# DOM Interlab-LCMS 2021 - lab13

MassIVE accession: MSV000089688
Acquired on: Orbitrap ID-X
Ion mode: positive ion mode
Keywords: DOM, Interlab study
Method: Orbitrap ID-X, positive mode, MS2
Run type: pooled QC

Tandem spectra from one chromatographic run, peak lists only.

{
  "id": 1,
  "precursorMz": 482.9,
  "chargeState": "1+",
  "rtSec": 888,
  "mz": [89.1, 130.2, 133.2, 173.5, 177.3, 195.3, 239.4, 283.5, 284.5, 465.8, 466.8, 482.9],
  "intensity": [60, 2, 43, 6, 12, 4, 5, 100, 12, 7, 3, 5]
}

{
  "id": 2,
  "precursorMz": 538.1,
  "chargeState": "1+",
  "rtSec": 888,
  "mz": [281.6, 282.6, 283.6, 299.6, 300.6, 538.1],
  "intensity": [35, 100, 21, 34, 7, 43]
}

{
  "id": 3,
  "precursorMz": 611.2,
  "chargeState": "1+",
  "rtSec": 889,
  "mz": [173.5, 281.6, 282.6, 283.6, 299.6, 300.6, 309.6, 310.6, 311.6, 327.7, 328.7, 548.1, 566.1, 567.1],
  "intensity": [10, 26, 74, 14, 31, 7, 27, 73, 15, 32, 7, 3, 100, 44]
}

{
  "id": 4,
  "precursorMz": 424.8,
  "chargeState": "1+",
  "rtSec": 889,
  "mz": [89.1, 90.2, 133.2, 146.9, 151.2, 173.5, 177.3, 195.3, 239.4, 240.4, 407.7, 424.6],
  "intensity": [52, 2, 38, 2, 6, 3, 8, 10, 100, 7, 15, 3]
}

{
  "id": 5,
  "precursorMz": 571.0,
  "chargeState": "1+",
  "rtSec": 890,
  "mz": [87.1, 89.1, 130.2, 133.2, 134.2, 173.5, 177.3, 221.4, 283.5, 327.5, 371.6, 372.6, 554.0, 571.0],
  "intensity": [4, 87, 9, 86, 5, 22, 30, 5, 8, 4, 100, 22, 5, 30]
}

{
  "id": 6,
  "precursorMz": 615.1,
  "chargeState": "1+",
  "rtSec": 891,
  "mz": [87.1, 89.1, 130.2, 133.2, 134.2, 173.5, 173.5, 177.3, 195.3, 221.4, 371.6, 415.7, 416.7, 615.1],
  "intensity": [7, 90, 5, 100, 4, 12, 15, 30, 5, 6, 4, 90, 22, 38]
}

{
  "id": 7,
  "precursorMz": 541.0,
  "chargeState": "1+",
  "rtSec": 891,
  "mz": [89.1, 130.2, 133.2, 134.2, 146.8, 173.5, 173.5, 177.3, 197.4, 221.4, 283.5, 327.5, 328.5, 541.0],
  "intensity": [89, 4, 87, 4, 5, 4, 5, 21, 4, 5, 4, 100, 20, 14]
}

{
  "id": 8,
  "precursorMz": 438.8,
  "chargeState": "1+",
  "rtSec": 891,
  "mz": [89.1, 130.2, 133.2, 151.2, 173.5, 177.3, 195.3, 239.4, 240.4, 421.8],
  "intensity": [40, 4, 34, 4, 7, 7, 4, 100, 8, 6]
}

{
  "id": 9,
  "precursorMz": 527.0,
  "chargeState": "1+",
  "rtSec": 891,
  "mz": [89.1, 130.2, 133.2, 134.2, 173.5, 177.3, 221.4, 239.4, 283.5, 327.5, 328.5, 509.9, 510.9, 527.0],
  "intensity": [68, 3, 71, 5, 3, 18, 4, 5, 4, 100, 20, 5, 4, 14]
}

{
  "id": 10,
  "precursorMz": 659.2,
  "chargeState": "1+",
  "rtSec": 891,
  "mz": [82.6, 87.1, 89.1, 130.2, 133.2, 134.2, 173.5, 173.5, 177.3, 221.4, 371.6, 459.7, 460.7, 659.2],
  "intensity": [6, 7, 100, 10, 83, 6, 29, 21, 34, 11, 11, 97, 21, 66]
}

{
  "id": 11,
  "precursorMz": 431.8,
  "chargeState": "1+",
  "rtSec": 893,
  "mz": [105.1, 147.2, 148.2, 149.2, 165.3, 166.3, 173.5, 309.6, 309.6, 310.6, 310.6, 431.8],
  "intensity": [8, 14, 100, 7, 42, 2, 9, 2, 30, 10, 4, 26]
}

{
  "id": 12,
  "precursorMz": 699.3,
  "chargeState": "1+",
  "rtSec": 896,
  "mz": [95.1, 95.2, 105.1, 109.2, 123.2, 173.5, 173.6, 335.6, 336.6, 353.6, 354.6, 429.7, 699.3, 699.4],
  "intensity": [8, 8, 14, 12, 11, 14, 7, 89, 28, 100, 24, 7, 14, 17]
}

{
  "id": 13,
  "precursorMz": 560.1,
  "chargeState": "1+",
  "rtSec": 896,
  "mz": [76.9, 77.2, 91.1, 108.8, 130.8, 144.5, 164.0, 173.5, 179.3, 194.1, 283.5, 338.5, 369.9, 560.1],
  "intensity": [5, 5, 5, 5, 5, 6, 5, 16, 5, 5, 6, 5, 5, 100]
}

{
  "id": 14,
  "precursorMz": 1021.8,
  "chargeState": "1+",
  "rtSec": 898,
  "mz": [134.8, 136.5, 152.9, 169.3, 173.5, 173.5, 187.9, 303.1, 303.8, 305.2, 320.0, 420.8, 626.8, 676.1],
  "intensity": [8, 8, 7, 8, 100, 48, 10, 10, 11, 9, 10, 10, 11, 10]
}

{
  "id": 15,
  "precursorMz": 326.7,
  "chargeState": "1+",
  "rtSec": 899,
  "mz": [74.3, 120.5, 123.7, 123.8, 124.2, 126.1, 173.5, 186.4, 196.8, 256.5, 291.8, 315.4, 326.7, 326.7],
  "intensity": [4, 3, 3, 4, 3, 4, 27, 5, 3, 6, 3, 4, 29, 100]
}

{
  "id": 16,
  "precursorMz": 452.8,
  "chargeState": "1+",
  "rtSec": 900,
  "mz": [89.1, 130.2, 133.2, 151.2, 163.3, 173.5, 177.3, 195.3, 197.4, 217.3, 239.4, 240.4, 317.5, 435.8],
  "intensity": [40, 4, 36, 4, 3, 10, 6, 3, 2, 2, 100, 7, 2, 5]
}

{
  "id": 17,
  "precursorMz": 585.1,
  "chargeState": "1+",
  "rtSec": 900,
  "mz": [89.1, 128.7, 133.2, 173.5, 173.5, 177.3, 221.4, 228.2, 285.7, 296.7, 345.4, 371.6, 372.6, 585.1],
  "intensity": [100, 5, 98, 44, 8, 25, 11, 5, 5, 6, 5, 93, 24, 31]
}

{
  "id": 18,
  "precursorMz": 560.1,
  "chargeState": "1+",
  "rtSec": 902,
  "mz": [86.0, 109.3, 173.5, 193.7, 255.5, 257.0, 277.7, 283.5, 302.9, 336.4, 375.8, 560.1],
  "intensity": [4, 4, 37, 5, 7, 4, 5, 7, 4, 5, 5, 100]
}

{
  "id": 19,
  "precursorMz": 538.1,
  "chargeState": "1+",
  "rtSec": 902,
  "mz": [173.5, 281.6, 282.6, 283.6, 299.6, 300.6, 538.1],
  "intensity": [2, 37, 100, 22, 37, 9, 39]
}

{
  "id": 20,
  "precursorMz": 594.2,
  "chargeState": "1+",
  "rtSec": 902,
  "mz": [173.5, 282.6, 309.6, 310.6, 311.6, 327.7, 328.7, 594.2],
  "intensity": [7, 2, 39, 100, 23, 41, 9, 41]
}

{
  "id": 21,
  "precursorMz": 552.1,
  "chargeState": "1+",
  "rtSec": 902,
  "mz": [173.5, 282.6, 283.6, 295.6, 296.6, 296.6, 297.6, 310.6, 313.6, 314.6, 399.5, 552.1, 552.1, 552.2],
  "intensity": [39, 69, 15, 100, 66, 26, 14, 5, 75, 17, 5, 8, 60, 18]
}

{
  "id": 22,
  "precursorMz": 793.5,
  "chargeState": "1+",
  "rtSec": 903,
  "mz": [95.2, 109.2, 125.9, 144.4, 146.8, 146.9, 146.9, 173.5, 493.9, 494.9, 575.3, 597.5, 604.1, 605.1],
  "intensity": [6, 16, 5, 6, 9, 5, 8, 5, 100, 35, 6, 6, 17, 13]
}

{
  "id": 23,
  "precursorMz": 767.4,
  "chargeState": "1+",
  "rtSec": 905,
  "mz": [109.2, 173.5, 229.8, 292.1, 376.6, 409.7, 411.0, 447.5, 467.8, 468.8, 493.9, 494.9, 578.1, 579.1],
  "intensity": [12, 100, 8, 9, 8, 11, 10, 9, 43, 13, 38, 23, 18, 20]
}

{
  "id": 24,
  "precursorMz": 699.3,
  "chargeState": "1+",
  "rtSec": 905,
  "mz": [95.1, 105.1, 109.2, 123.2, 173.5, 173.5, 335.6, 336.6, 353.6, 354.6, 425.7, 429.7, 699.3, 699.4],
  "intensity": [7, 13, 8, 7, 33, 7, 82, 23, 100, 22, 7, 7, 17, 19]
}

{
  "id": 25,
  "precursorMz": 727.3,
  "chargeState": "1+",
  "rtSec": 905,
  "mz": [94.3, 95.2, 173.5, 190.8, 214.8, 242.5, 304.5, 453.8, 454.8, 552.1, 553.1, 621.3, 674.7, 687.1],
  "intensity": [7, 42, 66, 8, 7, 8, 7, 100, 30, 33, 15, 7, 7, 9]
}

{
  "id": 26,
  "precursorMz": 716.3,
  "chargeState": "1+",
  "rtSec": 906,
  "mz": [89.1, 120.2, 133.2, 146.8, 158.1, 173.5, 173.6, 387.7, 388.7, 412.8, 441.6, 503.8, 698.3, 699.3],
  "intensity": [15, 18, 13, 5, 5, 22, 4, 100, 29, 5, 4, 12, 21, 17]
}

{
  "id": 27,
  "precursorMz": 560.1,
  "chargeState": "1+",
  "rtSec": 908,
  "mz": [75.3, 76.2, 91.5, 131.4, 132.8, 165.6, 173.5, 184.5, 246.1, 269.5, 283.5, 295.8, 374.0, 560.1],
  "intensity": [2, 2, 2, 2, 2, 2, 19, 2, 2, 2, 5, 2, 2, 100]
}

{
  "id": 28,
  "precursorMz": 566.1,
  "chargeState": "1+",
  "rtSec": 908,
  "mz": [173.5, 281.6, 282.6, 283.6, 299.6, 300.6, 309.6, 310.6, 311.6, 327.7, 328.7, 566.1],
  "intensity": [3, 35, 100, 20, 35, 7, 34, 99, 23, 34, 9, 73]
}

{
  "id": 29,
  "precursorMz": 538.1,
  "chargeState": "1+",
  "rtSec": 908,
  "mz": [254.5, 281.6, 282.6, 283.6, 299.6, 300.6, 538.1],
  "intensity": [2, 34, 100, 21, 35, 9, 30]
}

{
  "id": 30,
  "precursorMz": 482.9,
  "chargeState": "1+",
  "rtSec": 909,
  "mz": [89.1, 90.2, 130.2, 133.2, 134.2, 173.5, 177.3, 195.3, 239.4, 283.5, 284.5, 465.8, 466.8, 482.9],
  "intensity": [53, 2, 7, 52, 2, 7, 18, 3, 4, 100, 14, 7, 3, 5]
}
